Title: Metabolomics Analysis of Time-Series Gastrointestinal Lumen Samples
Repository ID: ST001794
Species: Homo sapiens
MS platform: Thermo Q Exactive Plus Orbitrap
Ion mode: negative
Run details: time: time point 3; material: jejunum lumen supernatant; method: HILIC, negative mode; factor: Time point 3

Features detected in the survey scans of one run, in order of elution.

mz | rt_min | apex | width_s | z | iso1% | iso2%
541.3179 | 1.12 | 9.3e4 | 2 | - | - | -
395.2455 | 1.12 | 8.5e4 | 1 | - | - | -
222.0756 | 1.12 | 8.2e4 | 1 | - | - | -
388.0955 | 1.13 | 2.6e5 | 2 | 1 | 13 | -
327.0972 | 1.14 | 1.6e5 | 3 | 1 | 23 | -
345.1439 | 1.14 | 1.5e5 | 5 | 1 | 23 | -
182.8728 | 1.14 | 1.4e5 | 3 | - | - | -
346.1111 | 1.14 | 1.1e5 | 2 | - | - | -
106.0393 | 1.14 | 8.7e4 | 2 | - | - | -
73.9689 | 1.14 | 8.4e4 | 3 | - | - | -
381.2296 | 1.14 | 7.8e4 | 2 | - | - | -
144.0437 | 1.15 | 4.2e5 | 2 | - | - | -
155.9047 | 1.15 | 3.3e5 | 2 | - | - | -
229.8594 | 1.15 | 3.2e5 | 2 | - | - | -
138.9388 | 1.15 | 2.5e5 | 2 | - | - | -
200.8794 | 1.15 | 1.8e5 | 2 | - | - | -
244.9078 | 1.15 | 1.8e5 | 2 | - | - | -
416.0903 | 1.15 | 1.6e5 | 3 | 1 | 26 | -
386.0798 | 1.15 | 1.0e5 | 2 | 1 | 21 | -
271.2266 | 1.15 | 9.7e4 | 5 | - | - | -
231.8605 | 1.15 | 9.4e4 | 2 | - | - | -
197.8851 | 1.15 | 8.8e4 | 2 | - | - | -
285.8394 | 1.15 | 7.8e4 | 2 | - | - | -
465.3021 | 1.15 | 3.8e5 | 2 | 1 | 29 | -
201.8749 | 1.15 | 1.1e5 | 2 | - | - | -
162.9807 | 1.16 | 2.4e5 | 2 | - | - | -
118.9908 | 1.16 | 2.2e5 | 2 | - | - | -
264.8285 | 1.16 | 2.0e5 | 2 | - | - | -
186.9021 | 1.16 | 1.1e5 | 2 | - | - | -
206.8530 | 1.16 | 1.1e5 | 3 | - | - | -
92.0237 | 1.16 | 1.0e5 | 4 | - | - | -
142.9121 | 1.16 | 9.8e4 | 3 | - | - | -
266.8253 | 1.16 | 9.3e4 | 2 | - | - | -
675.2645 | 1.16 | 8.4e4 | 3 | 1 | 46 | -
313.1796 | 1.17 | 1.5e5 | 2 | 1 | 20 | -
176.8732 | 1.17 | 1.1e5 | 2 | - | - | -
353.1987 | 1.17 | 9.3e4 | 2 | 1 | 15 | -
121.9114 | 1.17 | 8.1e4 | 3 | - | - | -
293.1745 | 1.18 | 5.7e5 | 2 | 1 | 19 | -
155.8724 | 1.18 | 3.5e5 | 2 | - | - | -
157.8704 | 1.18 | 2.2e5 | 2 | - | - | -
223.0269 | 1.18 | 2.0e5 | 2 | - | - | -
203.9957 | 1.18 | 1.5e5 | 2 | - | - | -
229.0968 | 1.18 | 1.2e5 | 3 | 1 | 15 | -
241.0376 | 1.18 | 1.1e5 | 2 | - | - | -
317.0321 | 1.18 | 2.9e5 | 2 | 1 | 13 | -
203.0004 | 1.18 | 2.4e5 | 2 | - | - | -
393.0843 | 1.18 | 2.1e5 | 3 | 1 | 18 | 31
403.1130 | 1.18 | 1.9e5 | 3 | 1 | 21 | -
410.1262 | 1.18 | 1.2e5 | 2 | 1 | 27 | -
171.1010 | 1.18 | 1.1e5 | 2 | - | - | -
338.0690 | 1.19 | 1.2e5 | 2 | 1 | 15 | -
112.9839 | 1.20 | 4.1e5 | 5 | - | - | -
283.1076 | 1.20 | 1.6e5 | 2 | - | - | -
335.2213 | 1.20 | 1.2e5 | 3 | 1 | 20 | -
107.0233 | 1.20 | 9.9e4 | 1 | - | - | -
219.0760 | 1.20 | 6.3e5 | 3 | 1 | 13 | -
211.0961 | 1.20 | 2.9e5 | 2 | 1 | 13 | -
98.9375 | 1.20 | 1.3e5 | 5 | - | - | -
261.0869 | 1.20 | 8.0e4 | 5 | - | - | -
325.0373 | 1.20 | 7.4e4 | 2 | - | - | -
116.9268 | 1.21 | 4.4e5 | 7 | - | - | -
134.8634 | 1.21 | 3.0e5 | 8 | - | - | -
193.9093 | 1.21 | 1.5e5 | 2 | - | - | -
132.8661 | 1.21 | 4.2e5 | 6 | - | - | -
101.9320 | 1.21 | 3.1e5 | 4 | - | - | -
192.9796 | 1.21 | 2.3e5 | 2 | - | - | -
375.2403 | 1.21 | 2.0e5 | 2 | 1 | 18 | 32
327.1335 | 1.21 | 2.0e5 | 2 | 1 | 20 | -
213.0138 | 1.21 | 1.8e5 | 2 | 1 | 10 | -
221.1169 | 1.21 | 9.6e4 | 2 | - | - | -
127.0132 | 1.21 | 9.1e4 | 2 | - | - | -
441.1197 | 1.21 | 8.1e4 | 1 | 1 | 23 | -
116.9191 | 1.23 | 1.8e5 | 7 | 1 | 7 | -
221.9014 | 1.23 | 1.4e5 | 9 | - | - | -
313.2371 | 1.23 | 9.6e4 | 2 | 1 | 20 | -
169.8324 | 1.23 | 4.5e5 | 7 | - | - | -
167.8350 | 1.23 | 3.6e5 | 7 | - | - | -
171.8299 | 1.23 | 2.2e5 | 7 | - | - | -
335.1850 | 1.23 | 1.7e5 | 2 | 1 | 20 | -
136.8614 | 1.23 | 1.2e5 | 8 | - | - | -
267.1590 | 1.23 | 9.5e4 | 2 | 1 | 13 | -
315.1353 | 1.23 | 9.3e4 | 2 | 1 | 14 | -
162.8374 | 1.23 | 9.2e4 | 8 | - | - | -
89.0227 | 1.24 | 3.9e5 | 7 | - | - | -
196.0236 | 1.24 | 7.8e4 | 2 | - | - | -
483.1753 | 1.25 | 9.0e4 | 3 | 1 | 32 | -
441.1286 | 1.25 | 8.0e4 | 2 | 1 | 25 | -
148.0750 | 1.25 | 7.6e4 | 2 | - | - | -
171.1010 | 1.25 | 4.3e5 | 2 | 1 | 10 | -
197.8064 | 1.25 | 2.0e5 | 8 | - | - | -
195.8093 | 1.25 | 1.7e5 | 8 | - | - | -
140.9844 | 1.25 | 9.1e4 | 13 | - | - | -
199.8034 | 1.25 | 9.1e4 | 8 | - | - | -
160.8403 | 1.25 | 7.8e4 | 8 | - | - | -
366.1002 | 1.26 | 2.2e5 | 2 | 1 | 27 | -
261.0062 | 1.26 | 1.6e5 | 2 | 1 | 11 | -
314.1021 | 1.26 | 2.4e5 | 2 | 1 | 19 | -
193.0490 | 1.26 | 1.7e5 | 3 | 1 | 11 | -
221.0804 | 1.26 | 9.9e4 | 2 | 1 | 13 | -
